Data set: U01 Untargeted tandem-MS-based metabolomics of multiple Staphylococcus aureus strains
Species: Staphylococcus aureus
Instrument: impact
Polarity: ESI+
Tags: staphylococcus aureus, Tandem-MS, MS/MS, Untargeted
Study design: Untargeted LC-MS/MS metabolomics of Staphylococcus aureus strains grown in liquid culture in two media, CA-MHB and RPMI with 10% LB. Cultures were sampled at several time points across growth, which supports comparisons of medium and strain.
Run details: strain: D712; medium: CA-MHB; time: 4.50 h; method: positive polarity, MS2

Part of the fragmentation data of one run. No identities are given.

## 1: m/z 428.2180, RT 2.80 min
#, m/z (Th), relative abundance
1, 110.070, 697
2, 155.092, 210
3, 166.061, 309
4, 183.148, 178
5, 207.123, 223
6, 217.118, 489
7, 235.118, 398
8, 241.112, 222
9, 252.079, 213
10, 266.124, 451
11, 269.107, 1000
12, 302.146, 388
13, 324.655, 278
14, 363.177, 473
15, 380.172, 494
16, 380.672, 201
17, 391.172, 187
18, 397.165, 672

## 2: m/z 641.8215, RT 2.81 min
#, m/z (Th), relative abundance
1, 166.060, 53
2, 195.112, 55
3, 217.119, 644
4, 218.121, 55
5, 235.119, 160
6, 266.127, 79
7, 269.108, 307
8, 314.172, 1000
9, 315.176, 154
10, 363.178, 212
11, 380.173, 193
12, 380.674, 77
13, 391.171, 64
14, 397.165, 242
15, 485.239, 65
16, 573.316, 83
17, 631.277, 79
18, 641.824, 64

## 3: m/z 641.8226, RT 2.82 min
#, m/z (Th), relative abundance
1, 110.070, 68
2, 217.118, 706
3, 218.119, 79
4, 235.119, 200
5, 252.079, 61
6, 266.125, 104
7, 269.106, 297
8, 314.171, 1000
9, 315.173, 169
10, 363.177, 214
11, 380.171, 183
12, 380.673, 72
13, 391.171, 81
14, 397.165, 257
15, 485.239, 82
16, 573.313, 93
17, 631.274, 76
18, 641.824, 75

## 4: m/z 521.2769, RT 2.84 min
#, m/z (Th), relative abundance
1, 102.053, 122
2, 129.101, 412
3, 171.113, 72
4, 197.128, 65
5, 199.109, 77
6, 201.123, 383
7, 217.119, 57
8, 227.105, 50
9, 229.119, 256
10, 231.097, 94
11, 241.082, 76
12, 242.185, 86
13, 245.113, 1000
14, 246.116, 122
15, 259.093, 163
16, 346.162, 57
17, 358.161, 91
18, 443.214, 129

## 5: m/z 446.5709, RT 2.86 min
#, m/z (Th), relative abundance
1, 110.070, 940
2, 155.093, 385
3, 181.097, 226
4, 195.113, 408
5, 197.127, 276
6, 226.117, 207
7, 235.118, 752
8, 237.128, 343
9, 244.130, 192
10, 249.099, 313
11, 252.141, 205
12, 259.135, 479
13, 266.124, 1000
14, 278.149, 498
15, 296.159, 223
16, 315.153, 282
17, 363.179, 943
18, 419.720, 384

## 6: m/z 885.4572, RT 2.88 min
#, m/z (Th), relative abundance
1, 155.081, 25
2, 169.133, 21
3, 171.113, 10
4, 215.139, 1000
5, 216.142, 108
6, 268.165, 43
7, 272.160, 232
8, 273.164, 31
9, 286.176, 11
10, 339.239, 42
11, 340.234, 11
12, 367.234, 29
13, 385.244, 843
14, 386.247, 171
15, 387.250, 22

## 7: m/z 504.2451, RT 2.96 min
#, m/z (Th), relative abundance
1, 110.071, 108
2, 130.050, 56
3, 136.075, 128
4, 141.104, 51
5, 147.075, 253
6, 148.046, 64
7, 173.129, 144
8, 183.109, 68
9, 183.146, 103
10, 203.106, 80
11, 227.103, 111
12, 233.128, 192
13, 244.131, 1000
14, 245.138, 148
15, 261.118, 54
16, 261.143, 55
17, 395.228, 56
18, 436.228, 96

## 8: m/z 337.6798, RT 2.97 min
#, m/z (Th), relative abundance
1, 84.043, 48
2, 115.085, 43
3, 130.048, 493
4, 136.075, 484
5, 137.077, 36
6, 143.117, 539
7, 144.121, 53
8, 147.076, 616
9, 148.079, 50
10, 171.112, 69
11, 227.103, 301
12, 228.105, 48
13, 233.128, 642
14, 234.131, 100
15, 244.129, 1000
16, 245.132, 125
17, 261.123, 148
18, 262.126, 31

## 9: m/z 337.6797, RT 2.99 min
#, m/z (Th), relative abundance
1, 84.044, 41
2, 107.048, 30
3, 115.085, 56
4, 130.049, 429
5, 136.075, 429
6, 137.078, 48
7, 143.117, 550
8, 144.121, 48
9, 147.076, 683
10, 148.079, 42
11, 171.112, 68
12, 227.102, 274
13, 228.105, 33
14, 233.128, 640
15, 234.132, 82
16, 244.129, 1000
17, 245.132, 119
18, 261.123, 133

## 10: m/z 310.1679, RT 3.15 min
#, m/z (Th), relative abundance
1, 84.080, 120
2, 104.052, 224
3, 120.079, 327
4, 129.102, 268
5, 130.085, 326
6, 147.112, 479
7, 148.116, 39
8, 153.101, 52
9, 181.097, 46
10, 209.130, 72
11, 217.134, 458
12, 218.134, 48
13, 226.156, 146
14, 244.165, 1000
15, 245.128, 83
16, 245.168, 119
17, 251.125, 42
18, 300.170, 140

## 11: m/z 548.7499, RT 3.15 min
#, m/z (Th), relative abundance
1, 84.043, 101
2, 101.070, 96
3, 195.076, 147
4, 213.087, 170
5, 226.082, 186
6, 229.155, 1000
7, 230.159, 109
8, 240.098, 164
9, 241.082, 370
10, 243.109, 170
11, 244.094, 135
12, 258.109, 117
13, 337.114, 123
14, 351.131, 98
15, 354.142, 96
16, 369.141, 243
17, 466.158, 120
18, 483.184, 124

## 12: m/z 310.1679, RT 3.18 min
#, m/z (Th), relative abundance
1, 84.079, 98
2, 104.053, 133
3, 110.070, 62
4, 120.079, 364
5, 125.066, 52
6, 129.101, 221
7, 130.086, 460
8, 136.073, 148
9, 147.112, 531
10, 181.095, 75
11, 206.098, 103
12, 217.134, 462
13, 226.156, 167
14, 244.166, 1000
15, 245.131, 99
16, 245.169, 245
17, 251.120, 134
18, 300.171, 138

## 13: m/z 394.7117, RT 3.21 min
#, m/z (Th), relative abundance
1, 86.093, 186
2, 112.085, 213
3, 136.074, 430
4, 197.130, 307
5, 199.107, 289
6, 211.143, 210
7, 226.122, 221
8, 227.103, 235
9, 235.109, 232
10, 241.131, 1000
11, 243.136, 226
12, 244.166, 309
13, 258.159, 205
14, 269.126, 479
15, 286.152, 683
16, 352.145, 221
17, 371.238, 620
18, 372.243, 230

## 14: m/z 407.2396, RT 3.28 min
#, m/z (Th), relative abundance
1, 86.095, 152
2, 129.102, 160
3, 130.085, 197
4, 147.112, 276
5, 156.075, 132
6, 185.093, 155
7, 197.127, 151
8, 213.087, 270
9, 215.139, 826
10, 217.118, 156
11, 226.119, 133
12, 243.134, 305
13, 244.130, 215
14, 262.139, 813
15, 263.142, 138
16, 341.180, 132
17, 359.192, 1000
18, 360.197, 221

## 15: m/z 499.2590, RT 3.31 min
#, m/z (Th), relative abundance
1, 110.069, 154
2, 155.094, 120
3, 181.096, 138
4, 191.080, 260
5, 217.119, 1000
6, 218.122, 100
7, 266.124, 162
8, 302.161, 86
9, 314.171, 560
10, 315.174, 84
11, 318.155, 95
12, 346.151, 505
13, 363.179, 525
14, 364.178, 119
15, 446.215, 246
16, 447.221, 85
17, 474.210, 848
18, 475.214, 247

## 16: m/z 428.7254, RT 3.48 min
#, m/z (Th), relative abundance
1, 102.053, 95
2, 127.085, 206
3, 129.101, 110
4, 130.048, 112
5, 141.102, 148
6, 148.059, 173
7, 155.081, 584
8, 156.081, 62
9, 167.080, 153
10, 169.097, 151
11, 186.123, 419
12, 217.132, 64
13, 226.155, 95
14, 256.130, 206
15, 284.124, 1000
16, 285.127, 128
17, 369.212, 143
18, 397.209, 171

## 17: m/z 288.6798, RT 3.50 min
#, m/z (Th), relative abundance
1, 83.060, 30
2, 86.096, 22
3, 93.043, 53
4, 95.059, 50
5, 110.070, 1000
6, 111.073, 65
7, 116.069, 194
8, 123.053, 19
9, 138.066, 37
10, 178.133, 625
11, 179.137, 67
12, 181.107, 21
13, 206.128, 58
14, 223.155, 482
15, 224.159, 70
16, 234.122, 23
17, 251.149, 168
18, 252.154, 26

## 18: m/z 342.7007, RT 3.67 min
#, m/z (Th), relative abundance
1, 86.095, 158
2, 102.053, 76
3, 133.059, 38
4, 170.118, 41
5, 183.148, 33
6, 185.165, 51
7, 197.129, 78
8, 211.144, 26
9, 213.087, 250
10, 214.089, 30
11, 215.139, 1000
12, 216.142, 108
13, 225.123, 20
14, 230.114, 151
15, 243.134, 704
16, 244.137, 77
17, 314.208, 18
18, 340.186, 19

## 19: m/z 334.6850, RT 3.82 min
#, m/z (Th), relative abundance
1, 86.095, 129
2, 125.070, 207
3, 139.086, 87
4, 141.101, 206
5, 156.101, 454
6, 167.081, 508
7, 168.084, 73
8, 183.112, 72
9, 183.148, 93
10, 184.106, 293
11, 195.076, 219
12, 201.123, 1000
13, 202.125, 121
14, 212.103, 381
15, 229.154, 385
16, 239.139, 165
17, 263.138, 70
18, 309.144, 226

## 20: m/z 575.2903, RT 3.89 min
#, m/z (Th), relative abundance
1, 110.070, 90
2, 171.078, 125
3, 183.149, 1000
4, 184.153, 124
5, 211.144, 562
6, 217.134, 178
7, 219.080, 191
8, 226.120, 91
9, 229.155, 209
10, 231.170, 111
11, 245.113, 468
12, 247.074, 139
13, 266.126, 135
14, 323.144, 93
15, 328.225, 421
16, 329.222, 79
17, 344.128, 135
18, 436.231, 226

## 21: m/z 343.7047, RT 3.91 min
#, m/z (Th), relative abundance
1, 112.085, 289
2, 113.069, 79
3, 120.080, 90
4, 127.085, 211
5, 140.081, 74
6, 154.097, 123
7, 155.080, 258
8, 157.108, 111
9, 169.108, 754
10, 186.134, 420
11, 197.102, 405
12, 214.129, 1000
13, 215.130, 125
14, 217.134, 203
15, 229.154, 287
16, 274.155, 65
17, 310.199, 64
18, 311.184, 175

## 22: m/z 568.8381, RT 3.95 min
#, m/z (Th), relative abundance
1, 115.085, 28
2, 129.101, 55
3, 133.060, 55
4, 198.124, 65
5, 213.087, 176
6, 226.119, 357
7, 227.121, 40
8, 230.113, 1000
9, 231.116, 108
10, 243.136, 48
11, 339.203, 190
12, 340.205, 39
13, 371.193, 25
14, 440.250, 39
15, 468.245, 317
16, 469.248, 84
17, 553.333, 37
18, 567.313, 25

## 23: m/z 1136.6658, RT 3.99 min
#, m/z (Th), relative abundance
1, 226.119, 26
2, 230.114, 26
3, 339.204, 36
4, 468.248, 60
5, 581.329, 75
6, 582.334, 23
7, 680.398, 87
8, 681.405, 29
9, 695.410, 27
10, 730.357, 60
11, 731.361, 30
12, 808.496, 59
13, 809.499, 23
14, 907.560, 231
15, 908.563, 97
16, 909.501, 39
17, 909.548, 37
18, 1136.664, 1000

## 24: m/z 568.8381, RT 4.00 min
#, m/z (Th), relative abundance
1, 115.085, 43
2, 129.101, 82
3, 133.060, 58
4, 198.124, 90
5, 213.087, 201
6, 226.119, 417
7, 227.121, 54
8, 230.113, 1000
9, 231.117, 110
10, 243.138, 57
11, 339.203, 236
12, 340.205, 44
13, 356.218, 31
14, 440.249, 47
15, 468.245, 358
16, 469.249, 92
17, 553.334, 46
18, 567.312, 31

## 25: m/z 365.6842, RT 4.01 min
#, m/z (Th), relative abundance
1, 84.078, 51
2, 104.052, 49
3, 120.080, 194
4, 122.060, 79
5, 129.101, 141
6, 130.085, 159
7, 147.112, 306
8, 167.081, 1000
9, 168.084, 60
10, 209.129, 70
11, 215.084, 52
12, 217.134, 377
13, 218.138, 55
14, 226.155, 161
15, 227.138, 45
16, 244.165, 763
17, 245.128, 91
18, 245.168, 108

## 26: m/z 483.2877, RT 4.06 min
#, m/z (Th), relative abundance
1, 86.095, 62
2, 155.079, 54
3, 183.148, 387
4, 195.111, 94
5, 211.143, 281
6, 215.139, 1000
7, 216.143, 138
8, 230.115, 76
9, 244.166, 57
10, 294.180, 95
11, 308.196, 139
12, 312.191, 62
13, 313.147, 53
14, 365.217, 51
15, 391.230, 137
16, 409.244, 130
17, 426.272, 59
18, 440.250, 56

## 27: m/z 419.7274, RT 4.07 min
#, m/z (Th), relative abundance
1, 120.080, 134
2, 127.086, 212
3, 133.060, 149
4, 155.081, 1000
5, 156.083, 98
6, 183.149, 656
7, 213.087, 373
8, 217.134, 721
9, 230.113, 935
10, 231.116, 91
11, 240.171, 223
12, 245.128, 371
13, 252.135, 413
14, 302.150, 92
15, 337.224, 468
16, 338.227, 94
17, 365.220, 182
18, 399.203, 274

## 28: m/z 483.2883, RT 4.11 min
#, m/z (Th), relative abundance
1, 126.053, 48
2, 169.133, 59
3, 183.149, 246
4, 195.112, 104
5, 211.145, 250
6, 212.103, 50
7, 212.147, 51
8, 215.139, 1000
9, 216.143, 124
10, 230.115, 60
11, 244.168, 51
12, 294.181, 61
13, 308.198, 142
14, 312.191, 78
15, 391.236, 124
16, 409.247, 119
17, 421.281, 43
18, 426.270, 66

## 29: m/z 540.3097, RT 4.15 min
#, m/z (Th), relative abundance
1, 86.095, 89
2, 141.101, 117
3, 155.117, 190
4, 183.113, 154
5, 183.149, 146
6, 195.114, 98
7, 200.139, 770
8, 201.143, 85
9, 211.144, 133
10, 215.139, 1000
11, 216.142, 116
12, 228.135, 89
13, 230.114, 83
14, 308.197, 183
15, 312.193, 84
16, 391.235, 102
17, 409.246, 152
18, 537.303, 142

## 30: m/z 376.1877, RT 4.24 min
#, m/z (Th), relative abundance
1, 110.069, 93
2, 119.048, 134
3, 120.079, 714
4, 136.074, 1000
5, 137.075, 104
6, 166.085, 98
7, 169.133, 850
8, 197.128, 528
9, 233.128, 451
10, 234.131, 102
11, 261.123, 519
12, 262.125, 88
13, 263.139, 143
14, 314.186, 135
15, 326.171, 220
16, 342.182, 247
17, 343.187, 93
18, 360.192, 100

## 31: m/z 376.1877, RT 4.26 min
#, m/z (Th), relative abundance
1, 110.069, 82
2, 119.048, 91
3, 120.079, 694
4, 136.075, 1000
5, 137.076, 119
6, 147.043, 73
7, 166.086, 85
8, 169.133, 715
9, 170.135, 74
10, 197.129, 273
11, 233.129, 476
12, 261.124, 429
13, 262.126, 102
14, 263.138, 110
15, 314.185, 112
16, 326.172, 234
17, 342.182, 217
18, 360.190, 126

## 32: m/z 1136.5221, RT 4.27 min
#, m/z (Th), relative abundance
1, 284.124, 205
2, 369.215, 78
3, 397.208, 266
4, 398.211, 60
5, 496.276, 217
6, 610.319, 158
7, 611.323, 63
8, 625.318, 69
9, 709.389, 159
10, 825.434, 365
11, 826.436, 150
12, 838.431, 64
13, 923.409, 758
14, 924.415, 322
15, 925.417, 79
16, 1038.542, 197
17, 1039.549, 107
18, 1136.522, 1000

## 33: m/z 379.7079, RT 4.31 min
#, m/z (Th), relative abundance
1, 118.085, 100
2, 120.079, 161
3, 141.101, 114
4, 143.116, 181
5, 169.096, 120
6, 169.133, 89
7, 171.112, 164
8, 183.113, 183
9, 197.129, 75
10, 199.107, 331
11, 217.133, 1000
12, 218.137, 137
13, 227.102, 321
14, 229.118, 166
15, 245.128, 356
16, 246.132, 67
17, 268.166, 151
18, 344.183, 133

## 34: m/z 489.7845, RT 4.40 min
#, m/z (Th), relative abundance
1, 115.085, 124
2, 173.127, 508
3, 198.123, 161
4, 201.121, 76
5, 226.118, 688
6, 227.119, 67
7, 229.154, 1000
8, 230.158, 99
9, 243.110, 103
10, 312.168, 107
11, 326.207, 529
12, 327.210, 108
13, 340.161, 817
14, 341.164, 155
15, 425.252, 117
16, 437.216, 103
17, 453.245, 296
18, 454.250, 70

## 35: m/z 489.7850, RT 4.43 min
#, m/z (Th), relative abundance
1, 86.094, 65
2, 173.128, 561
3, 198.124, 194
4, 201.123, 76
5, 226.118, 679
6, 227.121, 91
7, 229.154, 1000
8, 230.159, 107
9, 243.109, 136
10, 312.167, 73
11, 326.207, 574
12, 327.210, 110
13, 340.162, 869
14, 341.164, 140
15, 425.250, 146
16, 437.215, 86
17, 453.246, 234
18, 454.244, 63

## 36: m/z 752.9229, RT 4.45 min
#, m/z (Th), relative abundance
1, 215.139, 1000
2, 216.142, 120
3, 226.119, 239
4, 316.187, 133
5, 340.161, 410
6, 425.251, 112
7, 453.246, 326
8, 454.248, 98
9, 522.268, 75
10, 537.302, 88
11, 540.278, 86
12, 620.339, 89
13, 635.350, 154
14, 636.343, 103
15, 638.350, 238
16, 639.353, 94
17, 653.362, 311
18, 654.364, 112

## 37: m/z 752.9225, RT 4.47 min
#, m/z (Th), relative abundance
1, 215.139, 1000
2, 216.142, 125
3, 226.119, 256
4, 308.197, 81
5, 316.187, 134
6, 340.162, 447
7, 425.250, 124
8, 453.246, 357
9, 454.248, 88
10, 522.266, 86
11, 537.302, 100
12, 540.276, 80
13, 620.339, 88
14, 635.350, 127
15, 636.343, 91
16, 638.349, 229
17, 653.361, 272
18, 654.363, 106

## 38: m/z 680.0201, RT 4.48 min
#, m/z (Th), relative abundance
1, 120.080, 502
2, 195.113, 305
3, 205.117, 501
4, 226.119, 614
5, 235.118, 318
6, 266.126, 528
7, 278.149, 482
8, 296.164, 406
9, 323.172, 577
10, 363.180, 544
11, 395.229, 356
12, 419.718, 494
13, 420.223, 278
14, 430.231, 298
15, 527.283, 1000
16, 528.289, 303
17, 616.831, 376
18, 628.296, 377

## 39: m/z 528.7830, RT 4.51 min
#, m/z (Th), relative abundance
1, 127.085, 138
2, 132.101, 160
3, 141.101, 154
4, 155.081, 421
5, 169.097, 128
6, 173.128, 121
7, 186.123, 628
8, 214.119, 80
9, 219.134, 265
10, 229.154, 225
11, 256.130, 134
12, 284.124, 1000
13, 285.127, 125
14, 300.157, 85
15, 369.213, 249
16, 397.207, 375
17, 398.212, 87
18, 496.276, 107

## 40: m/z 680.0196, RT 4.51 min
#, m/z (Th), relative abundance
1, 120.079, 412
2, 205.118, 661
3, 212.141, 418
4, 226.119, 498
5, 235.119, 361
6, 266.124, 621
7, 278.150, 413
8, 323.172, 753
9, 363.177, 627
10, 367.236, 317
11, 395.232, 393
12, 419.720, 637
13, 430.229, 345
14, 527.281, 1000
15, 558.289, 321
16, 573.314, 375
17, 616.829, 325
18, 628.297, 335

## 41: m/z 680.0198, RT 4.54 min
#, m/z (Th), relative abundance
1, 120.080, 544
2, 195.112, 388
3, 205.118, 541
4, 213.124, 373
5, 226.118, 620
6, 235.120, 391
7, 266.127, 474
8, 278.150, 463
9, 296.159, 294
10, 323.172, 520
11, 363.177, 511
12, 395.227, 304
13, 419.722, 430
14, 468.249, 288
15, 527.285, 1000
16, 528.288, 285
17, 616.830, 291
18, 628.294, 330

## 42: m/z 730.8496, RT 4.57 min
#, m/z (Th), relative abundance
1, 155.081, 261
2, 183.149, 1000
3, 211.143, 862
4, 212.104, 421
5, 212.145, 245
6, 215.139, 244
7, 217.083, 323
8, 217.133, 251
9, 229.155, 429
10, 244.127, 216
11, 245.123, 277
12, 316.189, 420
13, 429.270, 410
14, 512.283, 188
15, 527.280, 337
16, 530.297, 901
17, 531.296, 385
18, 534.221, 232

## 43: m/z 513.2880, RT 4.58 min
#, m/z (Th), relative abundance
1, 120.079, 180
2, 167.117, 64
3, 171.149, 229
4, 195.113, 137
5, 199.144, 78
6, 209.092, 75
7, 217.133, 252
8, 227.102, 65
9, 245.115, 1000
10, 246.119, 113
11, 342.181, 392
12, 343.184, 91
13, 358.212, 123
14, 427.270, 189
15, 455.265, 390
16, 456.268, 104
17, 472.291, 169
18, 486.271, 83

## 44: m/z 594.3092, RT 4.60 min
#, m/z (Th), relative abundance
1, 136.074, 562
2, 155.080, 458
3, 183.149, 656
4, 212.103, 649
5, 215.139, 437
6, 217.134, 754
7, 228.134, 275
8, 229.154, 286
9, 235.144, 444
10, 244.127, 347
11, 245.129, 611
12, 252.136, 370
13, 263.142, 239
14, 300.116, 384
15, 317.145, 866
16, 318.138, 353
17, 337.223, 1000
18, 365.217, 527

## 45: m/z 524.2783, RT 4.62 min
#, m/z (Th), relative abundance
1, 120.080, 193
2, 171.149, 522
3, 195.113, 126
4, 199.144, 198
5, 217.133, 238
6, 245.115, 1000
7, 246.120, 114
8, 342.181, 346
9, 358.214, 97
10, 376.683, 222
11, 377.186, 96
12, 425.210, 473
13, 425.712, 169
14, 427.270, 160
15, 455.265, 333
16, 472.292, 165
17, 486.273, 92
18, 508.241, 158

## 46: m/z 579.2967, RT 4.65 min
#, m/z (Th), relative abundance
1, 120.080, 90
2, 132.102, 56
3, 141.101, 119
4, 167.082, 149
5, 169.096, 116
6, 183.149, 125
7, 185.093, 75
8, 212.103, 195
9, 217.133, 83
10, 229.155, 1000
11, 230.160, 119
12, 256.128, 101
13, 309.147, 151
14, 332.159, 60
15, 419.192, 91
16, 437.169, 60
17, 516.207, 64
18, 534.219, 230

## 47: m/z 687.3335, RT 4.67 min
#, m/z (Th), relative abundance
1, 167.081, 97
2, 183.148, 47
3, 184.107, 51
4, 185.091, 58
5, 189.086, 76
6, 212.102, 208
7, 217.082, 250
8, 229.154, 1000
9, 230.156, 133
10, 288.119, 81
11, 309.145, 77
12, 343.195, 47
13, 440.249, 174
14, 441.250, 43
15, 516.206, 67
16, 534.217, 208
17, 535.224, 56
18, 647.296, 59

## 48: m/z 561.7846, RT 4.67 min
#, m/z (Th), relative abundance
1, 136.075, 528
2, 137.077, 71
3, 155.081, 208
4, 183.149, 210
5, 213.087, 181
6, 217.134, 359
7, 230.113, 1000
8, 231.118, 113
9, 235.143, 330
10, 240.170, 71
11, 245.129, 170
12, 252.135, 147
13, 263.139, 127
14, 337.223, 354
15, 338.225, 86
16, 360.190, 53
17, 365.218, 211
18, 399.203, 88

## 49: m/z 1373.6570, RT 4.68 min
#, m/z (Th), relative abundance
1, 212.103, 119
2, 229.155, 251
3, 440.253, 646
4, 441.256, 146
5, 534.222, 120
6, 553.338, 106
7, 647.306, 79
8, 821.335, 124
9, 822.340, 54
10, 906.429, 70
11, 916.414, 140
12, 917.414, 67
13, 934.421, 704
14, 935.423, 347
15, 936.427, 103
16, 1145.516, 93
17, 1146.521, 51
18, 1373.645, 1000

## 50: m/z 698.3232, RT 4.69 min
#, m/z (Th), relative abundance
1, 167.080, 89
2, 171.075, 63
3, 183.148, 72
4, 185.091, 65
5, 189.088, 114
6, 212.103, 207
7, 217.082, 378
8, 229.155, 1000
9, 230.157, 174
10, 288.118, 113
11, 309.145, 73
12, 440.251, 163
13, 441.254, 44
14, 462.235, 47
15, 516.210, 45
16, 534.219, 148
17, 554.769, 57
18, 647.305, 43

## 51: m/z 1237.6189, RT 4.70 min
#, m/z (Th), relative abundance
1, 212.103, 113
2, 229.154, 249
3, 337.222, 125
4, 365.218, 247
5, 440.249, 463
6, 441.254, 135
7, 534.220, 88
8, 594.323, 704
9, 595.325, 234
10, 838.442, 247
11, 839.447, 129
12, 871.476, 112
13, 916.405, 98
14, 934.411, 418
15, 935.413, 200
16, 1100.574, 1000
17, 1101.579, 671
18, 1102.584, 237

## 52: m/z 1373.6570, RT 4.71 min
#, m/z (Th), relative abundance
1, 212.103, 107
2, 229.155, 280
3, 440.250, 655
4, 441.253, 133
5, 534.219, 121
6, 553.334, 97
7, 647.301, 69
8, 821.327, 130
9, 822.330, 53
10, 906.419, 64
11, 916.400, 116
12, 917.403, 67
13, 934.414, 697
14, 935.414, 324
15, 936.420, 83
16, 1086.546, 51
17, 1145.505, 88
18, 1373.655, 1000

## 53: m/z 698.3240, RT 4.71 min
#, m/z (Th), relative abundance
1, 167.081, 73
2, 171.076, 46
3, 183.149, 53
4, 185.092, 86
5, 189.087, 88
6, 211.142, 70
7, 212.102, 214
8, 217.082, 296
9, 218.084, 48
10, 229.155, 1000
11, 230.158, 161
12, 288.118, 95
13, 309.146, 82
14, 440.249, 146
15, 462.233, 60
16, 534.218, 133
17, 535.223, 56
18, 554.775, 48

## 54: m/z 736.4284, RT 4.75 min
#, m/z (Th), relative abundance
1, 116.070, 67
2, 200.141, 75
3, 212.104, 50
4, 213.124, 1000
5, 214.126, 104
6, 217.133, 89
7, 229.155, 117
8, 230.114, 61
9, 233.130, 44
10, 244.127, 39
11, 245.126, 74
12, 261.124, 38
13, 308.197, 40
14, 312.189, 37
15, 360.195, 40
16, 410.209, 43
17, 537.304, 52
18, 638.348, 81

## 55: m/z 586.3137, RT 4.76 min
#, m/z (Th), relative abundance
1, 136.075, 718
2, 155.080, 542
3, 183.148, 532
4, 204.098, 354
5, 212.102, 607
6, 213.086, 194
7, 217.136, 436
8, 229.151, 205
9, 235.145, 570
10, 240.171, 276
11, 245.128, 423
12, 252.133, 322
13, 263.137, 245
14, 284.126, 434
15, 301.152, 1000
16, 302.149, 231
17, 337.224, 899
18, 365.221, 527

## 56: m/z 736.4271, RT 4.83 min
#, m/z (Th), relative abundance
1, 116.068, 107
2, 185.168, 53
3, 197.128, 52
4, 200.141, 58
5, 213.124, 1000
6, 213.161, 57
7, 214.126, 134
8, 215.138, 73
9, 217.132, 210
10, 229.154, 94
11, 243.138, 55
12, 244.128, 83
13, 245.129, 256
14, 263.143, 103
15, 360.192, 195
16, 523.251, 55
17, 620.348, 68
18, 638.347, 89

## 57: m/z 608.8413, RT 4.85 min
#, m/z (Th), relative abundance
1, 110.069, 236
2, 116.069, 261
3, 120.080, 138
4, 143.117, 241
5, 183.149, 354
6, 185.090, 223
7, 211.145, 202
8, 213.158, 177
9, 217.135, 729
10, 226.154, 424
11, 227.102, 160
12, 229.154, 1000
13, 230.114, 296
14, 233.097, 188
15, 245.126, 401
16, 364.161, 199
17, 477.247, 282
18, 488.285, 187

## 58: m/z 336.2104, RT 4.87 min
#, m/z (Th), relative abundance
1, 98.059, 166
2, 103.054, 99
3, 120.079, 1000
4, 121.081, 105
5, 126.057, 150
6, 132.098, 62
7, 167.117, 139
8, 169.132, 76
9, 171.149, 384
10, 182.118, 140
11, 195.114, 171
12, 197.128, 180
13, 199.144, 277
14, 200.140, 64
15, 217.134, 238
16, 245.129, 117
17, 279.164, 91
18, 294.182, 97

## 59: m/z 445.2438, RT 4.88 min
#, m/z (Th), relative abundance
1, 127.085, 129
2, 136.074, 1000
3, 137.077, 122
4, 155.080, 385
5, 183.148, 99
6, 217.133, 689
7, 218.137, 83
8, 229.154, 911
9, 230.157, 135
10, 235.144, 447
11, 245.128, 435
12, 246.132, 97
13, 261.126, 69
14, 263.136, 88
15, 286.175, 324
16, 302.150, 93
17, 383.227, 268
18, 399.203, 190

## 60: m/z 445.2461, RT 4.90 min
#, m/z (Th), relative abundance
1, 120.078, 75
2, 127.085, 129
3, 136.074, 1000
4, 137.077, 78
5, 155.080, 367
6, 183.149, 59
7, 217.133, 560
8, 218.136, 99
9, 229.154, 730
10, 230.158, 91
11, 235.144, 299
12, 245.128, 356
13, 263.139, 82
14, 286.175, 210
15, 302.150, 59
16, 383.228, 218
17, 384.229, 54
18, 399.201, 178

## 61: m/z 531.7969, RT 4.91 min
#, m/z (Th), relative abundance
1, 142.123, 200
2, 155.080, 250
3, 169.133, 242
4, 183.111, 184
5, 183.150, 288
6, 187.105, 224
7, 195.112, 164
8, 211.144, 327
9, 215.139, 1000
10, 225.158, 160
11, 229.153, 667
12, 244.128, 329
13, 273.163, 389
14, 284.124, 520
15, 312.194, 166
16, 369.214, 180
17, 397.211, 197
18, 409.239, 170

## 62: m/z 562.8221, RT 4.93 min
#, m/z (Th), relative abundance
1, 120.079, 250
2, 171.149, 599
3, 199.108, 687
4, 199.143, 245
5, 217.134, 396
6, 227.103, 820
7, 229.118, 386
8, 245.128, 538
9, 326.171, 224
10, 342.182, 786
11, 344.182, 937
12, 358.213, 247
13, 427.271, 371
14, 455.265, 1000
15, 456.269, 290
16, 472.292, 553
17, 486.271, 242
18, 555.329, 310

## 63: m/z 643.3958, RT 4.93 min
#, m/z (Th), relative abundance
1, 147.075, 152
2, 183.148, 165
3, 197.128, 115
4, 211.144, 99
5, 217.132, 259
6, 226.118, 260
7, 227.104, 94
8, 229.155, 672
9, 230.155, 94
10, 244.129, 1000
11, 245.132, 179
12, 251.149, 94
13, 266.112, 91
14, 325.188, 277
15, 351.202, 116
16, 387.242, 85
17, 438.273, 153
18, 634.393, 148

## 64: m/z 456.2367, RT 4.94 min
#, m/z (Th), relative abundance
1, 119.047, 54
2, 120.080, 146
3, 127.086, 50
4, 136.075, 1000
5, 137.078, 75
6, 155.080, 65
7, 217.135, 202
8, 219.151, 91
9, 227.101, 48
10, 229.156, 192
11, 235.144, 259
12, 245.128, 125
13, 286.177, 102
14, 292.126, 94
15, 383.233, 78
16, 393.190, 57
17, 405.207, 132
18, 439.192, 123

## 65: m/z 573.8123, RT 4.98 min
#, m/z (Th), relative abundance
1, 120.079, 318
2, 171.149, 1000
3, 199.108, 639
4, 199.143, 432
5, 217.134, 498
6, 227.102, 768
7, 229.118, 342
8, 245.128, 600
9, 342.181, 679
10, 344.182, 793
11, 426.218, 319
12, 427.269, 305
13, 455.265, 801
14, 456.268, 243
15, 472.292, 449
16, 474.744, 798
17, 475.246, 457
18, 555.329, 249

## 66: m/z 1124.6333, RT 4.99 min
#, m/z (Th), relative abundance
1, 342.181, 86
2, 344.181, 97
3, 454.229, 47
4, 455.265, 114
5, 472.240, 108
6, 472.291, 38
7, 583.323, 417
8, 584.326, 128
9, 585.327, 42
10, 653.401, 87
11, 682.391, 53
12, 781.459, 535
13, 782.463, 230
14, 783.464, 54
15, 926.496, 1000
16, 927.499, 494
17, 928.503, 139
18, 1124.633, 923

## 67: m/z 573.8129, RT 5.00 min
#, m/z (Th), relative abundance
1, 120.080, 295
2, 171.149, 1000
3, 199.108, 475
4, 199.143, 353
5, 217.134, 395
6, 227.103, 682
7, 229.116, 240
8, 245.128, 510
9, 342.182, 615
10, 344.182, 774
11, 358.214, 214
12, 426.217, 266
13, 427.272, 261
14, 455.266, 710
15, 456.270, 229
16, 472.292, 392
17, 474.743, 738
18, 475.247, 375

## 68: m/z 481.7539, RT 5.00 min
#, m/z (Th), relative abundance
1, 110.068, 87
2, 120.079, 1000
3, 121.083, 158
4, 143.116, 76
5, 169.098, 78
6, 171.112, 58
7, 199.106, 255
8, 200.111, 62
9, 217.133, 513
10, 223.109, 267
11, 227.102, 729
12, 245.129, 430
13, 246.131, 87
14, 298.174, 96
15, 326.171, 358
16, 327.176, 62
17, 374.172, 75
18, 471.221, 117

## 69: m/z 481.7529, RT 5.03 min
#, m/z (Th), relative abundance
1, 110.071, 403
2, 120.079, 1000
3, 140.147, 146
4, 143.116, 91
5, 171.115, 97
6, 183.109, 95
7, 183.150, 145
8, 199.107, 176
9, 211.143, 104
10, 213.125, 243
11, 217.133, 399
12, 223.109, 230
13, 227.105, 570
14, 229.153, 214
15, 235.120, 108
16, 245.128, 455
17, 266.121, 150
18, 326.171, 377

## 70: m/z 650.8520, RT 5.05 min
#, m/z (Th), relative abundance
1, 136.075, 99
2, 155.081, 131
3, 173.127, 213
4, 183.149, 258
5, 201.123, 435
6, 213.089, 85
7, 217.131, 114
8, 229.155, 144
9, 230.114, 1000
10, 231.118, 127
11, 244.130, 112
12, 245.129, 135
13, 252.137, 87
14, 300.191, 215
15, 337.224, 323
16, 365.218, 256
17, 594.322, 94
18, 609.344, 88

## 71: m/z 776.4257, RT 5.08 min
#, m/z (Th), relative abundance
1, 169.135, 87
2, 197.128, 96
3, 215.138, 82
4, 230.114, 337
5, 244.129, 79
6, 245.114, 1000
7, 246.116, 139
8, 296.199, 155
9, 331.162, 115
10, 342.184, 101
11, 395.267, 80
12, 455.263, 152
13, 583.323, 383
14, 584.328, 126
15, 626.346, 91
16, 707.407, 129
17, 725.420, 270
18, 726.420, 77

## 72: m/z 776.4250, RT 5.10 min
#, m/z (Th), relative abundance
1, 197.128, 121
2, 230.113, 213
3, 245.113, 1000
4, 246.117, 120
5, 296.197, 167
6, 331.161, 135
7, 342.181, 97
8, 355.161, 65
9, 395.266, 85
10, 397.245, 65
11, 455.267, 126
12, 583.323, 349
13, 584.326, 119
14, 626.352, 90
15, 707.408, 115
16, 708.403, 61
17, 725.417, 188
18, 726.422, 78

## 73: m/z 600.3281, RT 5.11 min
#, m/z (Th), relative abundance
1, 136.074, 606
2, 143.117, 672
3, 155.080, 480
4, 171.114, 722
5, 183.149, 633
6, 199.106, 395
7, 212.103, 677
8, 217.132, 662
9, 227.102, 601
10, 235.145, 636
11, 245.128, 911
12, 329.182, 1000
13, 337.223, 769
14, 342.182, 586
15, 344.183, 605
16, 365.220, 668
17, 455.264, 457
18, 583.322, 836

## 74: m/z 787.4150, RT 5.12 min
#, m/z (Th), relative abundance
1, 169.133, 87
2, 195.074, 72
3, 197.127, 115
4, 229.157, 76
5, 230.113, 358
6, 245.113, 1000
7, 246.116, 184
8, 296.197, 155
9, 331.161, 192
10, 342.182, 81
11, 395.268, 100
12, 455.266, 84
13, 583.326, 271
14, 584.327, 128
15, 626.346, 103
16, 707.405, 103
17, 725.417, 203
18, 726.422, 128
